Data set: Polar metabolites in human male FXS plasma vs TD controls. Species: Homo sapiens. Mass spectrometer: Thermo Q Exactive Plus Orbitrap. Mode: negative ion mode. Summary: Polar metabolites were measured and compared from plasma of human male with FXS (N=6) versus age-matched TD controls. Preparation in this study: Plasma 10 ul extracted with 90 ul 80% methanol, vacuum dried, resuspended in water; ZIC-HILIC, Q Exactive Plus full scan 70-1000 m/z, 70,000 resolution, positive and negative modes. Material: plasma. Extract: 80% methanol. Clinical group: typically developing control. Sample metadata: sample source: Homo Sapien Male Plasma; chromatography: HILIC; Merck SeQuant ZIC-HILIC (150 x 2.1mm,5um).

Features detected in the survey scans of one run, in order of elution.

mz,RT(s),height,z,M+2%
134.071,792,9.0e4,-,-
177.041,792,7.3e4,-,-
165.066,792,7.1e4,-,-
95.012,795,7.0e4,-,-
133.051,797,4.2e5,-,-
94.976,797,1.6e5,-,-
213.089,801,1.1e5,-,-
158.035,801,1.1e5,-,-
212.094,801,9.4e4,-,-
165.077,801,7.7e4,-,-
158.072,801,7.4e4,-,-
170.046,801,7.0e4,-,-
133.050,804,3.1e5,-,-
94.992,810,5.4e5,-,-
113.936,810,7.8e4,-,-
114.932,811,4.5e5,-,-
187.119,811,2.0e5,-,-
94.976,813,1.4e5,-,-
79.956,813,7.6e4,-,-
133.051,814,3.2e5,-,-
94.976,814,1.3e5,-,-
95.012,814,7.6e4,-,-
97.003,816,7.1e4,-,-
172.949,817,8.1e4,-,-
156.056,824,1.1e5,-,-
191.093,824,1.0e5,-,-
161.082,824,1.0e5,-,-
142.040,824,9.4e4,-,-
199.073,824,8.4e4,-,-
212.057,824,8.2e4,-,-
144.019,824,8.0e4,-,-
170.046,824,7.1e4,-,-
219.088,824,7.0e4,-,-
187.073,824,7.0e4,-,-
133.051,826,5.2e5,-,-
158.046,826,2.0e5,-,-
147.030,826,1.4e5,-,-
176.046,826,1.1e5,-,-
98.035,826,1.1e5,-,-
135.019,826,1.1e5,-,-
203.057,826,1.0e5,-,-
162.030,826,1.0e5,-,-
158.072,826,9.7e4,-,-
177.041,826,9.7e4,-,-
199.062,826,9.4e4,-,-
204.089,826,9.3e4,-,-
185.046,826,9.2e4,-,-
169.051,826,8.5e4,-,-
180.077,826,7.6e4,-,-
117.045,826,7.0e4,-,-
94.992,827,6.0e5,-,-
94.003,827,2.4e5,-,-
74.992,827,2.0e5,-,-
76.003,827,9.8e4,-,-
137.046,827,9.4e4,-,-
115.050,827,7.2e4,-,-
207.088,827,7.1e4,-,-
133.051,832,5.7e5,-,-
343.995,832,9.4e4,-,-
84.942,832,8.4e4,-,-
153.030,832,8.2e4,-,-
96.044,832,7.2e4,-,-
89.036,834,2.1e5,-,-
164.071,834,8.3e4,-,-
135.970,834,7.0e4,-,-
133.051,836,3.2e5,-,-
256.978,836,1.0e5,-,-
175.024,836,7.8e4,-,-
255.986,839,1.4e5,-,-
134.960,839,8.6e4,-,-
142.040,840,9.8e4,-,-
169.051,840,8.7e4,-,-
151.062,840,8.6e4,-,-
158.071,840,8.2e4,-,-
147.055,840,8.1e4,-,-
189.041,840,6.9e4,-,-
172.965,845,9.6e4,-,-
133.051,846,5.7e5,-,-
89.013,846,1.5e5,-,-
147.030,846,1.4e5,-,-
158.035,846,1.3e5,-,-
156.056,846,1.1e5,-,-
158.071,846,1.1e5,-,-
203.093,846,1.0e5,-,-
185.046,846,1.0e5,-,-
172.051,846,9.6e4,-,-
217.073,846,9.4e4,-,-
155.035,846,9.3e4,-,-
204.089,846,8.8e4,-,-
211.073,846,8.6e4,-,-
182.046,846,7.3e4,-,-
176.082,846,7.2e4,-,-
213.078,847,8.9e4,-,-
149.054,847,7.5e4,-,-
94.992,856,6.6e5,-,-
133.051,858,4.0e5,-,-
211.073,858,7.8e4,-,-
170.046,858,7.1e4,-,-
182.046,858,7.0e4,-,-
343.995,858,8.5e4,-,-
97.003,860,7.0e4,-,-
172.949,862,1.1e5,-,-
133.051,865,2.9e5,-,-
172.965,865,8.9e4,-,-
94.976,868,1.9e5,-,-
172.949,868,1.2e5,-,-
579.209,871,1.0e5,-,-
377.086,871,9.2e4,-,-
346.056,871,7.3e4,-,-
76.003,872,7.0e4,-,-
133.051,874,4.1e5,-,-
144.995,876,1.6e5,-,-
172.950,876,1.0e5,-,-
101.005,878,1.7e5,-,-
172.965,879,9.7e4,-,-
94.976,882,1.5e5,-,-
172.950,882,1.0e5,-,-
110.975,885,8.0e4,-,-
172.950,887,1.0e5,-,-
95.012,887,7.8e4,-,-
74.992,889,2.0e5,-,-
146.054,892,7.2e4,-,-
133.051,894,4.4e5,-,-
115.014,894,8.2e4,-,-
84.019,894,7.1e4,-,-
94.992,900,8.3e5,-,-
172.950,901,1.1e5,-,-
152.001,902,1.7e5,-,-
103.002,902,7.4e4,-,-
132.019,907,1.6e5,-,-
165.077,907,1.2e5,-,-
172.950,907,1.0e5,-,-
79.029,907,9.4e4,-,-
178.072,907,8.2e4,-,-
168.041,907,7.9e4,-,-
163.050,907,7.7e4,-,-
136.014,907,7.6e4,-,-
220.083,907,7.3e4,-,-
192.077,907,7.1e4,-,-
133.051,908,6.6e5,-,-
161.082,908,1.5e5,-,-
185.046,908,1.1e5,-,-
212.094,908,1.1e5,-,-
191.093,908,1.1e5,-,-
180.077,908,9.4e4,-,-
155.035,908,9.3e4,-,-
97.003,908,8.7e4,-,-
123.030,908,8.5e4,-,-
188.093,908,8.3e4,-,-
167.057,908,7.9e4,-,-
126.019,908,7.3e4,-,-
158.071,911,1.1e5,-,-
94.976,913,1.5e5,-,-
133.051,918,5.9e5,-,-
94.003,918,2.4e5,-,-
147.030,918,1.7e5,-,-
217.073,918,1.2e5,-,-
104.024,918,1.1e5,-,-
94.040,918,1.0e5,-,-
189.041,918,9.7e4,-,-
126.030,918,8.9e4,-,-
123.030,918,8.8e4,-,-
215.093,918,8.4e4,-,-
149.054,918,8.3e4,-,-
118.004,918,8.2e4,-,-
115.050,918,8.0e4,-,-
97.003,918,7.7e4,-,-
153.066,918,7.0e4,-,-
117.045,918,6.9e4,-,-
158.054,918,6.9e4,-,-
76.003,920,9.8e4,-,-
122.043,926,7.7e4,-,-
133.051,930,4.7e5,-,-
91.039,933,7.2e4,-,-
107.037,933,7.1e4,-,-
95.012,934,8.7e4,-,-
172.964,936,7.8e4,-,-
158.126,936,7.3e4,-,-
94.976,937,1.3e5,-,-
564.855,940,7.6e4,-,-
74.992,944,2.0e5,-,-
94.976,944,1.5e5,-,-
466.870,947,2.0e5,-,-
133.051,950,4.8e5,-,-
485.880,950,3.0e5,-,-
188.093,950,6.9e4,-,-
94.976,952,1.7e5,-,-
172.949,952,9.3e4,-,-
180.077,952,8.0e4,-,-
115.014,952,7.1e4,-,-
103.002,953,8.1e4,-,-
486.878,955,2.1e5,-,-
185.111,955,8.1e4,-,-
133.051,956,7.4e5,-,-
108.038,956,2.4e5,-,-
147.030,956,2.2e5,-,-
98.035,956,1.6e5,-,-
94.976,956,1.6e5,-,-
123.030,956,1.5e5,-,-
211.073,956,1.4e5,-,-
